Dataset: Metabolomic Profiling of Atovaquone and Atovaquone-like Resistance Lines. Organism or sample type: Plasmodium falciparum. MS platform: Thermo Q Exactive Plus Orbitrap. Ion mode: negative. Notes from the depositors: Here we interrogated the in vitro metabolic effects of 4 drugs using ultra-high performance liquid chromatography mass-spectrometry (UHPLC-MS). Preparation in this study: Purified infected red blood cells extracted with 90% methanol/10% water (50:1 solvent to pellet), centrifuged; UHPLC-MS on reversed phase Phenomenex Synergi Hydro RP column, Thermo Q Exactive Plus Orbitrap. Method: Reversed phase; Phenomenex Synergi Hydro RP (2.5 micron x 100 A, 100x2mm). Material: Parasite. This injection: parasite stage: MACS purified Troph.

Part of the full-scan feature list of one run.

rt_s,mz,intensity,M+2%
142,131.084,1.8e5,-
143,390.168,1.5e5,-
143,293.172,1.0e5,-
144,261.182,6.6e5,-
144,436.240,4.4e5,-
144,310.151,2.5e5,-
144,430.223,2.3e5,-
144,434.136,2.0e5,-
144,313.153,2.0e5,-
144,374.115,1.8e5,-
144,505.209,1.5e5,-
144,192.105,1.3e5,-
144,312.166,1.1e5,-
144,251.161,1.1e5,-
145,299.138,3.4e5,7
145,576.283,3.2e5,-
145,134.047,1.6e5,-
145,96.970,6.5e5,-
145,228.064,3.5e5,-
145,359.150,3.3e5,-
145,250.046,2.7e5,-
145,270.005,2.7e5,-
145,131.084,2.4e5,-
145,303.041,2.4e5,-
145,103.040,2.3e5,-
145,188.046,2.2e5,-
145,293.088,1.2e5,-
146,130.097,2.2e5,-
146,130.072,2.8e5,-
148,288.076,5.5e5,-
148,365.167,3.0e5,-
148,370.080,1.2e5,-
149,198.075,1.9e5,-
151,299.006,2.2e5,-
152,231.135,2.4e5,-
152,373.209,1.6e5,-
154,130.101,1.5e5,-
154,130.072,3.2e5,-
154,130.060,1.1e5,-
154,192.105,1.1e5,-
155,436.240,4.2e5,-
155,359.150,3.3e5,-
155,576.282,3.2e5,-
155,310.151,3.2e5,-
155,430.223,3.1e5,-
155,299.138,3.0e5,-
155,434.135,2.3e5,-
155,363.062,1.9e5,-
155,505.209,1.6e5,-
155,303.119,1.0e5,-
155,281.137,1.8e5,-
156,222.135,3.5e5,-
156,374.114,1.5e5,-
156,251.161,1.3e5,-
156,129.876,1.1e5,-
157,480.202,1.6e5,-
157,331.116,1.3e5,-
157,349.117,1.3e5,-
157,293.172,1.2e5,-
157,131.084,3.2e5,-
157,486.219,2.4e5,-
158,130.102,3.4e5,-
158,114.934,2.9e5,-
158,181.064,1.3e5,-
159,117.929,6.5e5,-
159,399.096,2.4e5,7
159,130.078,1.9e5,-
159,586.178,1.6e5,-
159,163.040,1.5e5,-
159,530.182,9.9e4,-
159,130.114,9.7e4,-
160,276.054,7.3e5,3
160,100.934,1.9e5,-
160,415.124,1.6e5,-
160,536.199,1.5e5,-
160,409.129,1.2e5,-
160,238.025,1.1e5,-
161,278.043,2.6e5,-
161,487.252,1.6e5,-
161,300.025,1.4e5,-
161,118.927,1.7e5,-
162,272.114,1.0e5,-
162,396.189,9.9e4,-
163,319.984,1.5e5,-
163,415.146,9.3e4,-
163,338.056,1.8e5,-
164,344.073,1.3e5,-
167,316.105,2.1e5,-
167,288.108,1.9e5,-
167,338.087,1.9e5,-
168,203.019,9.0e4,-
169,192.990,1.1e5,-
170,293.020,3.7e5,-
170,136.028,3.3e5,-
170,299.037,3.0e5,-
170,271.070,2.5e5,-
170,375.055,2.2e5,-
170,233.008,1.9e5,-
170,215.140,1.4e5,-
170,369.038,1.0e5,-
